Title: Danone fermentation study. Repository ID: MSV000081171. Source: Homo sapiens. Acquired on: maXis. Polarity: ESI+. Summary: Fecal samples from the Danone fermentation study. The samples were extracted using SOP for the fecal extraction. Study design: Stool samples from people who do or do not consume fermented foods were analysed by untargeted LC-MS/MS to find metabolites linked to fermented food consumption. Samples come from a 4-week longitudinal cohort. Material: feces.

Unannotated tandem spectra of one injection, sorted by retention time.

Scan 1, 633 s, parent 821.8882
strong (>30%): 226.9515 802.8922 821.8868
medium (5-30%): 158.9627 228.9532 246.0014 254.9678 379.9345 430.9111 432.9161 566.8902 786.0300 803.2224 803.5610 803.8932 807.9593 808.7484 819.0874 819.4853 819.8878 820.0439 820.2328

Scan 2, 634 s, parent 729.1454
strong (>30%): 226.9517 685.4375 686.4408 706.1493 706.4876 706.8213 727.4767
medium (5-30%): 158.9672 243.9426 337.1100 663.0286 686.3575 687.4476 705.4739 705.8021 707.1568 725.1089 725.1595 725.4792 725.8306 726.1667 726.4958

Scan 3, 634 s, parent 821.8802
strong (>30%): 226.9516 821.8894
medium (5-30%): 87.0451 158.9682 233.0188 334.8945 542.4308 583.8831 785.5148 786.0132 788.0338 802.8848 803.1636 803.2391 803.5498 804.2497 818.1942 818.4683 818.5766 819.9049 820.1639 820.2318

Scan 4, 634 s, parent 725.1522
strong (>30%): 685.4374 686.4404 725.1553
medium (5-30%): 200.9527 216.9193 226.9509 687.4515 705.4764 705.7980 706.1517 706.4893 706.8190 722.5027 723.4822
weak (<5%): 158.9608 162.9983 218.9243 227.9561 255.1583 420.8878 704.4711 721.5101

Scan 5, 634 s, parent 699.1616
strong (>30%): 158.9636 226.9518 362.9257 430.9128
medium (5-30%): 90.9777 163.0085 227.9523 247.8372 282.2093 294.9435 306.2165 380.2543 447.2899 498.8964 603.4039 655.4283 680.7177 680.9737 695.4538 696.7408 696.7926 697.5137

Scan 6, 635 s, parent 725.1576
strong (>30%): 685.4388 686.4415 706.1493 725.1506
medium (5-30%): 226.9526 687.4396 705.4830 705.8121 706.4910 706.8277 721.5059
weak (<5%): 175.1359 420.8951 422.8826 551.3577 685.3442 707.1545 707.4951 718.7230 722.5038 723.4853 723.5133

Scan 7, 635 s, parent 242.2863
strong (>30%): 242.2853
medium (5-30%): 107.9671
weak (<5%): 90.9755 106.9494 112.1244

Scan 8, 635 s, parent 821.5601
strong (>30%): 226.9503 821.5525
medium (5-30%): 242.9290 265.9634 362.9230 430.9176 583.8441 636.8958 685.3687 685.4490 686.4395 738.5033 743.2692 743.4969 769.5480 786.5283 802.9012 803.2089 803.5566 803.8777 814.5872 818.6082

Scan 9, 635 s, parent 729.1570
strong (>30%): 685.4381 686.4452 706.1450 706.4862 706.8207 725.4870 725.8247 727.4789
medium (5-30%): 158.9639 216.9261 226.9532 685.3575 687.4501 705.4661 705.8044 707.1484 707.4877 724.6514 725.1514 725.5947 726.1714 726.7850

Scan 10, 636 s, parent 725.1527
strong (>30%): 685.4391 686.4449 706.1539 725.1530
medium (5-30%): 158.9619 216.9204 226.9503 430.9093 687.4532 705.4679 705.7919 706.4856 706.8170 707.1604 707.3971 709.4732 709.8185 710.4773 721.5143 723.1689 723.4687
weak (<5%): 87.0427

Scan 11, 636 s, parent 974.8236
strong (>30%): 226.9518 362.9257 430.9150 702.8718
medium (5-30%): 158.9651 352.8972 498.9129 566.8879 568.9058 634.8817 770.8409 838.8320 839.8491 971.6730
weak (<5%): 258.9888 337.1013 362.8392 402.2707 673.7509 704.8781 855.3177 960.3529

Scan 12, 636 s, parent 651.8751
strong (>30%): 337.1049
medium (5-30%): 90.9760 107.9685 158.9638 175.9563 226.9522 243.9436 338.1090 339.1150 362.9329 379.9154 430.9121 434.1732 648.4435 649.4128 649.4494
weak (<5%): 162.9963 342.2124 519.8405 597.5811 628.0792 649.2890

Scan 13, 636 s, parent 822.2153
strong (>30%): 226.9498 822.2227
medium (5-30%): 158.9627 218.9128 241.1704 299.1947 362.9218 498.9107 515.8941 748.6871 785.5413 786.0273 802.8734 803.2103 803.5466 804.2365 804.9384 818.6106 819.6818 820.2360 820.4723 820.5557

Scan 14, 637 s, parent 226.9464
strong (>30%): 90.9768 158.9638
weak (<5%): 91.9792 159.9645 226.9485

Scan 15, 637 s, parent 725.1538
strong (>30%): 685.4364 686.4382 725.1546
medium (5-30%): 226.9531 420.8919 687.4385 705.4805 705.8068 706.0809 706.1426 706.4935 706.8153 707.1597 721.5074 722.4647 722.5051 723.4845
weak (<5%): 79.0645 388.8611 703.4507 704.4532 704.9719

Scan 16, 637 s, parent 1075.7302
strong (>30%): 226.9499 362.9263 1075.7295
medium (5-30%): 200.9533 239.0354 255.0991 294.9415 430.9166 455.0203 515.9042 566.8870 566.9778 634.8776 702.8711 770.8639 838.8705 842.9774 1047.7480 1053.7385 1054.2321 1073.0902 1073.7405

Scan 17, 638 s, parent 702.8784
strong (>30%): 226.9518 430.9149
medium (5-30%): 158.9631 362.9253 498.9005 566.8828 698.9454 699.4806 699.9718 700.4435
weak (<5%): 90.9766 162.9962 228.7800 365.1288 380.2482 406.2258 431.9258 566.8496 643.1423 699.7778 700.5615 701.1400

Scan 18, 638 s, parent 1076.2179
strong (>30%): 226.9517 1076.2281
medium (5-30%): 158.9684 243.9424 362.8749 362.9301 373.9571 430.9146 437.1808 492.1164 498.9075 558.9466 608.7371 634.8780 668.2070 702.8660 747.8102 770.8492 838.8358 1046.7100 1047.2378 1073.2412

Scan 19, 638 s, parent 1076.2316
strong (>30%): 226.9513 1076.2317
medium (5-30%): 158.9646 243.9444 352.8965 362.9226 392.8870 430.9086 498.9009 634.8732 702.8704 770.8639 838.8449 906.8073 906.8539 1053.2196 1073.7585
weak (<5%): 90.9772 506.8367 771.8540 800.9672 1048.2206

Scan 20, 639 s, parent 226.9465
strong (>30%): 90.9768 158.9634
weak (<5%): 97.1018 113.0652 117.9637 144.1028 159.9712 186.1072 226.9497

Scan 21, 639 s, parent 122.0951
strong (>30%): 122.0968
weak (<5%): 80.9355

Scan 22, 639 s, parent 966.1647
strong (>30%): 226.9523 430.9186 966.1622
medium (5-30%): 158.9647 200.9464 216.9272 218.9210 337.1035 362.9304 566.8693 624.8663 634.8681 692.8344 762.8231 918.2803 930.6249 931.1415 942.6560 943.1628 944.3157 955.2558 961.6922

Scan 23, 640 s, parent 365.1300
strong (>30%): 90.9769 158.9656 226.9518
medium (5-30%): 165.0532 226.9181 227.9610 298.9742 363.1789
weak (<5%): 91.9617 125.0979 159.9724 160.9667 162.9944 184.8876 190.9680 199.9563 229.0045 276.9409 281.1130 294.9460 296.9951 363.2436

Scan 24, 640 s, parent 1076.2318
strong (>30%): 226.9523 1076.2268
medium (5-30%): 158.9632 243.9457 294.9377 362.9249 430.9117 498.9078 719.9408 770.8519 838.8500 906.7864 989.6484 1052.7263 1053.2272
weak (<5%): 227.9571 235.0168 301.2128 364.9043 561.3784 667.8574 1073.7605

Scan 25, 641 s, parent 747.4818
strong (>30%): 158.9630 226.9519 724.8229 725.1536 725.4838 725.8279 726.1575 747.4817
medium (5-30%): 191.1426 268.9627 270.9771 430.9156 474.9419 701.5020 709.3760 711.3652 724.7437 744.4600 744.5104 744.8209 745.1754 745.8463

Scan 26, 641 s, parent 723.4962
strong (>30%): 226.9507 685.4352 686.4393
medium (5-30%): 99.0803 216.9166 243.9410 268.9696 325.2314 362.9246 379.9126 403.2697 447.9048 448.9263 584.9357 693.0461 706.1666 709.4651 711.5059 720.4424 720.5086 720.5822 721.4955

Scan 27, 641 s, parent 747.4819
strong (>30%): 200.9514 226.9491 724.8203 725.1523 725.4849 725.8275 726.1508 744.5006 744.8523 747.4879
medium (5-30%): 158.9609 218.9208 243.9468 343.2156 362.9258 472.9087 510.8277 540.9134 706.7592 724.8862 744.1747 745.5341

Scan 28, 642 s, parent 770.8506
strong (>30%): 158.9633 226.9513 430.9142
medium (5-30%): 294.9406 298.9725 362.9262 431.9165 498.8938 566.8908 634.8873 724.8300 725.1609 745.5193 768.7662 769.2205
weak (<5%): 226.8988 227.9526 697.6761 702.8572 767.5177 768.5161 769.0002

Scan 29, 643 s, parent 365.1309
strong (>30%): 226.9509 365.1354
medium (5-30%): 90.9768 158.9640
weak (<5%): 91.9796 109.0127 139.1495 159.9701 161.0149 162.9982 175.0762 183.0954 227.9506 230.9882 301.0021 303.0921 318.2917 334.1085 336.6761 340.7590 350.3202 363.2397

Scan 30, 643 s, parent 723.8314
strong (>30%): 685.4419 686.4432
medium (5-30%): 157.1281 158.9664 226.9490 316.2111 362.9164 420.8872 488.8860 685.3728 698.6656 704.9742 706.1631 706.8263 709.8220 721.4896

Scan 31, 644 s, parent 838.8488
strong (>30%): 226.9504 362.9237 430.9152
medium (5-30%): 158.9646 226.9054 227.9501 294.9394 498.9012 566.8870 634.8656 702.8527 770.8544
weak (<5%): 161.0173 162.9957 173.0760 265.9679 295.9421 400.7825 675.1162 808.5449 819.2349 826.1683

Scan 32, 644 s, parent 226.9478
strong (>30%): 90.9764 158.9634
weak (<5%): 90.9469 142.1595 159.9663 161.0209

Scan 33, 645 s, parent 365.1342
strong (>30%): 365.1355
medium (5-30%): 90.9764 158.9633 226.9509
weak (<5%): 159.9627 160.9650 161.0169 162.0509 162.9669 162.9965 182.9691 227.8398 227.9539 228.9614 232.2805 243.1008 254.9799 265.0769 276.1499 298.9725 363.1231 363.2478

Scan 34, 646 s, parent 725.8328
strong (>30%): 725.8312
medium (5-30%): 226.9469 685.4373 686.4449 723.8418
weak (<5%): 229.1396 420.8824 445.2815 640.4527 687.4428 706.1472 706.4862 709.8241 718.8359 723.1721 723.2891 723.4896 723.9204 724.0964 724.1838

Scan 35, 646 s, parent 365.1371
strong (>30%): 365.1361
medium (5-30%): 90.9769 158.9625 226.9506
weak (<5%): 129.9854 158.9977 159.9653 160.9676 162.9962 175.0324 227.9306 227.9511 228.9554 229.0081 230.9966 243.0760 243.0960 297.9893 361.3490 363.1837 363.2451 363.3312

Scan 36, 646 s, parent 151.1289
strong (>30%): 135.1039 151.1308
medium (5-30%): 134.0965 136.1074
weak (<5%): 120.0804

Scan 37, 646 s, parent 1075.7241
strong (>30%): 226.9508 1075.7281
medium (5-30%): 158.9607 216.9279 352.8999 362.9255 422.9634 430.8757 430.9201 431.9155 694.9166 702.8746 703.8773 770.8411 892.8800 1053.0281 1053.2242 1054.7545
weak (<5%): 332.9366 352.1285 500.9046 838.8271

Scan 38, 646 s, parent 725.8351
strong (>30%): 685.4401 725.8323
medium (5-30%): 226.9500 686.4383
weak (<5%): 276.8560 294.9479 420.8852 563.3833 631.4025 687.4443 705.8505 706.1406 709.8181 710.4816 722.5038 723.1705 723.5023 723.8315 723.9449 724.1791

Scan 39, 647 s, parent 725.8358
strong (>30%): 725.8343
medium (5-30%): 685.4334 686.4450
weak (<5%): 158.9635 200.1180 226.9521 231.8832 243.9356 255.1573 360.2457 365.1413 680.4980 687.4336 705.8167 706.4800 720.0878 723.5005 723.8466 723.9779 724.0057 724.1832

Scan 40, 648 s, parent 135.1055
strong (>30%): 135.1034
medium (5-30%): 120.0807 121.0896
weak (<5%): 80.0621 104.9907

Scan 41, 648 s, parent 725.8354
strong (>30%): 725.8320
medium (5-30%): 226.9539 685.4351 686.4436
weak (<5%): 87.0409 90.9782 158.9679 213.1096 315.1891 337.1018 362.9230 414.2432 685.3810 687.4398 706.8054 710.9044 720.1840 722.4069 723.6841 723.8435 724.1738

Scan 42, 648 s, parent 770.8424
strong (>30%): 226.9523
medium (5-30%): 158.9633 227.9599 362.9271 430.9185 498.9040 566.8840 634.8829 769.1875
weak (<5%): 159.9658 202.1975 298.9715 567.8956 658.1321 702.8353 725.1481 725.4642 726.1566 744.1703 761.3220 767.5152 768.5594

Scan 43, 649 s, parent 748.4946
strong (>30%): 724.8122 725.5000 725.8297 726.1693
medium (5-30%): 200.9526 226.9529 258.1787 352.8949 362.9228 379.9148 430.9108 582.3933 615.5746 664.1378 710.3799 725.1493 726.5035 726.8348 744.5054 744.8259 745.1792 748.5033

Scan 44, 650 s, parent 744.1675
strong (>30%): 150.1299 226.9494 725.4937 725.8444 726.1705 744.1617
medium (5-30%): 90.9786 101.8864 135.0068 140.0866 200.9550 336.7258 336.9406 362.9250 404.9094 539.0099 678.4089 724.4796 726.5096 726.7977 740.7004 742.5051

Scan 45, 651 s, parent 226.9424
strong (>30%): 90.9765 158.9638
weak (<5%): 91.9815 108.9900 159.9663

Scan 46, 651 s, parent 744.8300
strong (>30%): 226.9506 725.4934 725.8346 744.8375
medium (5-30%): 90.9765 150.1310 158.9631 200.9505 243.9429 265.9601 270.1726 362.9281 430.9207 469.9272 726.1584 726.1971 726.5063 726.8472 741.4863 741.9910 742.5055 742.8340

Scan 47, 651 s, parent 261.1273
strong (>30%): 90.9732 121.0924 137.0963 203.0663 239.2177
medium (5-30%): 164.1087 178.1543 179.1025

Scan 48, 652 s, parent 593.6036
strong (>30%): 310.3096 593.6030
medium (5-30%): 114.8881 158.9597 165.0514 226.9471 249.1696 256.9595 275.1075 309.3233 311.3150 323.0560 327.3374 328.3398 455.9214 458.9407 479.2182 571.1603 590.0536 590.4045 590.6065 591.6279

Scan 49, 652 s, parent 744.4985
strong (>30%): 150.1260 725.4916 725.8395 726.1693 744.5064
medium (5-30%): 90.9771 158.9636 200.9570 226.9536 270.9708 451.2791 537.9485 712.9953 725.1540 726.5230 741.1723 741.4756 742.4988 742.6505 742.7593 742.8425 742.9948

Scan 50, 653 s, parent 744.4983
strong (>30%): 744.5012
medium (5-30%): 139.0762 200.9493 226.9518 412.2839 430.9159 630.2847 705.5624 724.8444 725.1588 725.4957 725.8323 726.1660 726.5064 740.8312 742.5189
weak (<5%): 258.1641 362.9289 401.2502 658.4301 741.4813 741.8199

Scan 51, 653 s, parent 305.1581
strong (>30%): 305.1553
medium (5-30%): 212.2353 222.9619 257.1355
weak (<5%): 138.9868 161.1327 259.1320

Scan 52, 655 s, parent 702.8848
strong (>30%): 226.9516 430.9152
medium (5-30%): 158.9647 226.9225 227.9550 362.9284 365.1378 498.8895 566.8845 698.9539 699.4524 699.9562
weak (<5%): 90.9771 162.9955 238.9555 265.9585 294.9405 298.9711 431.9136 499.8974 645.6253 699.5858

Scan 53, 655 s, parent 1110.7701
strong (>30%): 226.9497 362.9265 430.9126
medium (5-30%): 158.9619 227.9496 298.9725 331.0555 363.9269 498.8972 566.8943 634.8825 643.1812 702.8549 770.8527 838.8433 906.8149 974.8333 1040.8309 1042.8000 1083.2753 1106.2963 1106.7552

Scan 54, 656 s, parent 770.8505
strong (>30%): 158.9642 226.9509
medium (5-30%): 227.9546 294.9389 362.9237 430.9165 498.9076 566.8928 567.8951 634.8775 744.1636 744.5089 744.8271 768.5132 769.1858
weak (<5%): 90.9759 228.9536 431.9139 725.7878 745.5081 768.1825 768.8199

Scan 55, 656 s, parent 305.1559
strong (>30%): 305.1561
medium (5-30%): 91.0562
weak (<5%): 92.0579 101.0674 150.0864 156.1727 212.2356 249.1255 301.2778 303.1361

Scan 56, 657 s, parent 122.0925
strong (>30%): 122.0964
weak (<5%): 103.9547

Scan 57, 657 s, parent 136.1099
strong (>30%): 136.1119
medium (5-30%): 121.0886
weak (<5%): 120.0831 121.0497 134.0793 134.0945

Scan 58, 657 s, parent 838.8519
strong (>30%): 226.9521 362.9270 430.9126
medium (5-30%): 90.9781 158.9627 227.9506 294.9398 363.9247 431.9204 498.9007 566.8873 567.9058 634.8738 702.8627 822.2561
weak (<5%): 313.2030 430.8588 569.9814 703.8673 770.8408 836.5814 836.8809

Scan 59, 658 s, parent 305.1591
strong (>30%): 305.1574
weak (<5%): 80.0497 91.0196 91.0530 144.9850 185.0541 192.0257 204.2570 212.2338 213.2366 244.2081 257.9184 285.1323 289.0771 302.1213 303.1056 303.1456

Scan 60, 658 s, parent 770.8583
strong (>30%): 226.9513
medium (5-30%): 90.9764 158.9644 362.9311 430.9156 431.9146 498.9045 566.8905 634.8815 744.1594 744.4956 744.8269 745.1811 745.5037
weak (<5%): 227.9535 228.9475 337.0976 500.9702 725.4973 726.5043 768.0214 769.1973

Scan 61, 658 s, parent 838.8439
strong (>30%): 226.9509
medium (5-30%): 158.9656 294.9380 362.9263 430.9127 566.8852 567.9005 634.8708 702.8666
weak (<5%): 90.9783 227.9555 228.9559 498.9020 499.9044 770.8476 794.5280 817.5363 821.0945 835.5920 836.5789 836.8818 838.8466

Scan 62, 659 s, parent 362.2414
strong (>30%): 90.9761 158.9641 226.9507 362.2409
weak (<5%): 91.9801 107.9675 142.8425 159.9572 176.9730 183.8384 226.0814 226.8940 227.9605 243.0993 270.9480 316.9560 344.3083 360.2151 360.2445 360.3376 360.3603

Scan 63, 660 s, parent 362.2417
strong (>30%): 90.9761 226.9510 362.2425
medium (5-30%): 158.9636
weak (<5%): 106.0351 108.9883 160.9591 170.9815 226.9171 227.2782 227.9553 230.0081 244.9579 257.0711 268.2562 269.2888 270.2434 272.0126 319.2280 322.9836 360.2596 360.3643
